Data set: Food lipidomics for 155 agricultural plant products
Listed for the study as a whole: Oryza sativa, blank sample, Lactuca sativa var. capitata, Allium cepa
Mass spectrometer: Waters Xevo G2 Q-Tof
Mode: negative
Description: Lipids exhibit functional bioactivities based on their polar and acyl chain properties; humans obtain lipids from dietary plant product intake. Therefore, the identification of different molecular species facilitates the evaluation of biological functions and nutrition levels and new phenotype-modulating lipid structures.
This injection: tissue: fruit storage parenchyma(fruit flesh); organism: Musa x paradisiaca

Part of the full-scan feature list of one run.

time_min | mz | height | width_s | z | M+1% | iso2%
6.20 | 814.632 | 5.2e2 | 8 | - | - | -
6.20 | 106.042 | 3.9e2 | 4 | - | - | -
6.22 | 1030.779 | 4.7e2 | 3 | - | - | -
6.22 | 219.844 | 2.4e2 | 2 | - | - | -
6.23 | 959.731 | 2.4e2 | 4 | - | - | -
6.23 | 299.202 | 7.4e2 | 8 | - | - | -
6.23 | 130.043 | 1.9e2 | 4 | - | - | -
6.25 | 159.891 | 2.1e2 | 4 | - | - | -
6.25 | 1118.757 | 5.0e2 | 5 | - | - | -
6.25 | 861.682 | 4.8e2 | 2 | - | - | -
6.25 | 888.705 | 3.3e2 | 3 | - | - | -
6.25 | 934.728 | 2.0e2 | 5 | - | - | -
6.26 | 1092.748 | 6.2e2 | 2 | - | - | -
6.26 | 1094.753 | 3.1e2 | 3 | - | - | -
6.26 | 1215.710 | 4.6e2 | 3 | - | - | -
6.26 | 959.743 | 3.7e2 | 5 | - | - | -
6.26 | 162.841 | 2.5e2 | 3 | - | - | -
6.26 | 1057.758 | 2.3e2 | 1 | - | - | -
6.26 | 937.620 | 4.2e2 | 4 | - | - | -
6.26 | 904.681 | 3.9e2 | 3 | - | - | -
6.26 | 698.491 | 3.8e2 | 2 | - | - | -
6.26 | 169.874 | 2.9e2 | 2 | - | - | -
6.27 | 1093.749 | 4.1e2 | 3 | - | - | -
6.27 | 903.662 | 5.3e2 | 3 | - | - | -
6.27 | 146.963 | 2.3e2 | 3 | - | - | -
6.28 | 697.475 | 4.5e2 | 2 | - | - | -
6.28 | 908.633 | 2.9e2 | 4 | - | - | -
6.28 | 195.812 | 5.9e2 | 3 | - | - | -
6.28 | 299.200 | 5.5e2 | 4 | - | - | -
6.28 | 160.842 | 2.0e2 | 3 | - | - | -
6.29 | 197.810 | 6.9e2 | 5 | - | - | -
6.29 | 938.604 | 4.4e2 | 5 | 1 | 72 | -
6.29 | 870.622 | 3.9e2 | 2 | - | - | -
6.29 | 134.033 | 2.8e2 | 3 | - | - | -
6.29 | 101.936 | 2.1e2 | 3 | - | - | -
6.29 | 673.472 | 5.4e2 | 3 | - | - | -
6.29 | 904.658 | 3.2e2 | 1 | - | - | -
6.30 | 219.844 | 5.3e2 | 6 | - | - | -
6.30 | 980.746 | 3.8e2 | 3 | - | - | -
6.31 | 199.805 | 3.9e2 | 3 | - | - | -
6.31 | 697.481 | 3.7e2 | 3 | 1 | 54 | -
6.31 | 159.975 | 3.0e2 | 3 | - | - | -
6.31 | 139.004 | 2.6e2 | 2 | - | - | -
6.31 | 960.584 | 2.2e2 | 3 | - | - | -
6.31 | 157.930 | 2.3e2 | 2 | - | - | -
6.32 | 979.750 | 6.5e2 | 2 | - | - | -
6.32 | 876.659 | 4.3e2 | 1 | - | - | -
6.32 | 802.558 | 4.2e2 | 2 | - | - | -
6.32 | 257.820 | 3.9e2 | 3 | - | - | -
6.32 | 940.585 | 3.0e2 | 2 | - | - | -
6.32 | 219.849 | 3.2e2 | 3 | - | - | -
6.32 | 699.507 | 2.0e2 | 4 | - | - | -
6.33 | 828.635 | 3.9e2 | 2 | - | - | -
6.33 | 877.649 | 2.8e2 | 2 | - | - | -
6.33 | 101.933 | 3.1e2 | 4 | - | - | -
6.33 | 160.049 | 2.2e2 | 3 | - | - | -
6.34 | 898.642 | 3.2e2 | 4 | - | - | -
6.34 | 884.634 | 3.1e2 | 1 | - | - | -
6.34 | 136.051 | 2.0e2 | 2 | - | - | -
6.34 | 696.478 | 2.8e2 | 5 | - | - | -
6.34 | 748.641 | 4.8e2 | 4 | - | - | -
6.34 | 160.893 | 2.0e2 | 1 | - | - | -
6.34 | 937.630 | 1.9e2 | 2 | - | - | -
6.35 | 718.637 | 6.0e2 | 4 | - | - | -
6.35 | 320.711 | 4.9e2 | 2 | - | - | -
6.35 | 698.488 | 3.5e2 | 2 | - | - | -
6.36 | 199.803 | 6.0e2 | 3 | - | - | -
6.36 | 322.710 | 5.9e2 | 3 | - | - | -
6.36 | 757.683 | 6.9e2 | 3 | 1 | 24 | -
6.36 | 773.672 | 6.3e2 | 2 | - | - | -
6.36 | 728.671 | 4.8e2 | 4 | - | - | -
6.36 | 711.670 | 2.5e2 | 3 | - | - | -
6.37 | 710.676 | 3.2e2 | 2 | - | - | -
6.37 | 870.638 | 6.1e2 | 3 | - | - | -
6.37 | 747.649 | 5.8e2 | 3 | - | - | -
6.37 | 142.882 | 4.8e2 | 7 | - | - | -
6.37 | 872.644 | 3.2e2 | 3 | - | - | -
6.37 | 899.649 | 2.8e2 | 2 | - | - | -
6.37 | 774.670 | 5.6e2 | 4 | - | - | -
6.38 | 195.811 | 5.6e2 | 3 | - | - | -
6.38 | 1007.785 | 3.7e2 | 1 | - | - | -
6.38 | 200.857 | 2.5e2 | 4 | - | - | -
6.39 | 221.844 | 5.0e2 | 5 | - | - | -
6.39 | 871.651 | 4.7e2 | 2 | - | - | -
6.39 | 1084.768 | 2.5e2 | 3 | - | - | -
6.39 | 142.885 | 6.7e2 | 1 | - | - | -
6.39 | 693.434 | 5.0e2 | 1 | - | - | -
6.39 | 695.470 | 4.3e2 | 4 | - | - | -
6.40 | 830.657 | 3.8e2 | 2 | - | - | -
6.40 | 853.634 | 2.0e2 | 2 | - | - | -
6.40 | 669.447 | 5.9e2 | 3 | - | - | -
6.41 | 299.202 | 4.8e2 | 4 | - | - | -
6.41 | 1091.754 | 2.3e2 | 2 | - | - | -
6.41 | 1068.764 | 6.1e2 | 1 | - | - | -
6.41 | 699.488 | 2.8e2 | 2 | - | - | -
6.41 | 1008.791 | 2.1e2 | 2 | - | - | -
6.42 | 195.808 | 4.8e2 | 2 | - | - | -
6.42 | 221.840 | 4.7e2 | 3 | - | - | -
6.42 | 697.486 | 4.6e2 | 4 | - | - | -
6.42 | 123.055 | 2.4e2 | 3 | - | - | -
6.42 | 870.620 | 4.5e2 | 2 | - | - | -
6.42 | 669.470 | 4.5e2 | 2 | - | - | -
6.42 | 1090.747 | 2.4e2 | 4 | - | - | -
6.43 | 699.497 | 5.0e2 | 2 | - | - | -
6.43 | 257.815 | 2.8e2 | 2 | - | - | -
6.43 | 1041.724 | 2.7e2 | 2 | - | - | -
6.43 | 320.713 | 5.4e2 | 4 | - | - | -
6.43 | 1083.788 | 2.1e2 | 2 | - | - | -
6.44 | 134.032 | 5.1e2 | 2 | - | - | -
6.44 | 146.965 | 3.0e2 | 2 | - | - | -
6.45 | 142.886 | 2.9e2 | 3 | - | - | -
6.45 | 698.488 | 2.3e2 | 2 | - | - | -
6.45 | 101.932 | 3.5e2 | 2 | - | - | -
6.46 | 726.651 | 6.9e2 | 2 | - | - | -
6.46 | 197.803 | 6.1e2 | 3 | - | - | -
6.46 | 195.812 | 5.0e2 | 3 | - | - | -
6.46 | 133.014 | 4.6e2 | 1 | - | - | -
6.46 | 324.717 | 2.7e2 | 4 | - | - | -
6.46 | 127.051 | 2.0e2 | 3 | - | - | -
6.47 | 673.482 | 5.9e2 | 3 | - | - | -
6.47 | 867.670 | 5.3e2 | 2 | - | - | -
6.47 | 187.938 | 2.6e2 | 3 | - | - | -
6.47 | 841.650 | 2.5e2 | 2 | - | - | -
6.47 | 670.445 | 2.4e2 | 4 | - | - | -
6.47 | 1115.786 | 7.3e2 | 2 | - | - | -
6.47 | 1032.793 | 5.9e2 | 2 | - | - | -
6.48 | 669.455 | 5.7e2 | 5 | - | - | -
6.48 | 1107.750 | 4.5e2 | 2 | - | - | -
6.48 | 106.040 | 2.1e2 | 3 | - | - | -
6.48 | 873.694 | 3.0e2 | 2 | - | - | -
6.48 | 868.688 | 2.6e2 | 2 | - | - | -
6.48 | 1443.957 | 2.5e2 | 2 | - | - | -
6.49 | 142.879 | 5.0e2 | 2 | - | - | -
6.49 | 199.808 | 4.5e2 | 2 | - | - | -
6.49 | 674.475 | 3.2e2 | 2 | - | - | -
6.49 | 101.930 | 2.6e2 | 2 | - | - | -
6.50 | 1116.778 | 6.2e2 | 5 | 1 | 71 | -
6.50 | 952.640 | 6.8e2 | 5 | - | - | -
6.50 | 867.661 | 5.3e2 | 4 | - | - | -
6.50 | 1105.763 | 4.9e2 | 2 | - | - | -
6.50 | 134.034 | 2.3e2 | 5 | - | - | -
6.50 | 670.447 | 2.2e2 | 4 | - | - | -
6.50 | 144.924 | 1.9e2 | 7 | - | - | -
6.51 | 672.461 | 6.5e2 | 3 | - | - | -
6.51 | 1032.769 | 3.3e2 | 4 | - | - | -
6.51 | 922.665 | 2.9e2 | 3 | - | - | -
6.52 | 148.052 | 3.7e2 | 2 | - | - | -
6.52 | 914.623 | 2.6e2 | 5 | - | - | -
6.52 | 137.036 | 2.0e2 | 3 | - | - | -
6.53 | 940.669 | 5.0e2 | 4 | - | - | -
6.53 | 121.038 | 3.8e2 | 2 | - | - | -
6.53 | 1443.957 | 2.5e2 | 3 | - | - | -
6.53 | 674.484 | 2.3e2 | 4 | - | - | -
6.54 | 954.594 | 6.1e2 | 3 | - | - | -
6.54 | 144.882 | 4.6e2 | 6 | - | - | -
6.54 | 918.671 | 3.4e2 | 6 | - | - | -
6.55 | 952.653 | 6.1e2 | 5 | - | - | -
6.55 | 673.480 | 4.3e2 | 6 | - | - | -
6.55 | 923.667 | 2.9e2 | 4 | - | - | -
6.55 | 101.935 | 2.4e2 | 3 | - | - | -
6.56 | 857.657 | 3.6e2 | 5 | - | - | -
6.56 | 221.843 | 3.6e2 | 3 | - | - | -
6.56 | 187.944 | 3.1e2 | 4 | - | - | -
6.56 | 136.050 | 2.9e2 | 4 | - | - | -
6.58 | 142.883 | 3.8e2 | 2 | - | - | -
6.58 | 134.893 | 2.7e2 | 6 | - | - | -
6.58 | 1103.805 | 2.5e2 | 2 | - | - | -
6.58 | 145.049 | 2.2e2 | 4 | - | - | -
6.59 | 953.636 | 2.8e2 | 6 | - | - | -
6.59 | 954.606 | 3.4e2 | 3 | - | - | -
6.59 | 1443.921 | 2.3e2 | 2 | - | - | -
6.59 | 137.032 | 2.0e2 | 2 | - | - | -
6.59 | 697.478 | 5.9e2 | 5 | - | - | -
6.60 | 758.666 | 7.2e2 | 2 | - | - | -
6.60 | 699.491 | 2.4e2 | 6 | - | - | -
6.60 | 101.932 | 2.1e2 | 2 | - | - | -
6.61 | 669.446 | 5.0e2 | 4 | - | - | -
6.61 | 696.478 | 3.3e2 | 1 | - | - | -
6.61 | 263.882 | 2.7e2 | 1 | - | - | -
6.62 | 742.686 | 3.9e2 | 3 | - | - | -
6.62 | 952.626 | 2.3e2 | 1 | - | - | -
6.62 | 842.662 | 5.8e2 | 2 | 1 | 77 | -
6.62 | 299.203 | 5.3e2 | 5 | - | - | -
6.62 | 101.936 | 3.4e2 | 2 | - | - | -
6.62 | 133.014 | 3.0e2 | 3 | - | - | -
6.62 | 939.655 | 2.9e2 | 2 | - | - | -
6.62 | 778.707 | 2.5e2 | 2 | - | - | -
6.62 | 928.703 | 2.2e2 | 2 | - | - | -
6.63 | 124.051 | 3.7e2 | 2 | - | - | -
6.63 | 219.843 | 3.0e2 | 2 | - | - | -
6.63 | 917.653 | 2.5e2 | 2 | - | - | -
6.63 | 159.975 | 4.3e2 | 3 | - | - | -
6.63 | 672.460 | 3.1e2 | 2 | - | - | -
6.64 | 695.463 | 6.4e2 | 4 | - | - | -
6.64 | 758.677 | 6.0e2 | 4 | - | - | -
6.64 | 142.879 | 4.0e2 | 4 | - | - | -
6.64 | 694.671 | 3.0e2 | 2 | - | - | -
6.64 | 134.038 | 2.7e2 | 3 | - | - | -
6.64 | 144.882 | 6.3e2 | 2 | - | - | -
6.64 | 731.646 | 6.0e2 | 3 | - | - | -
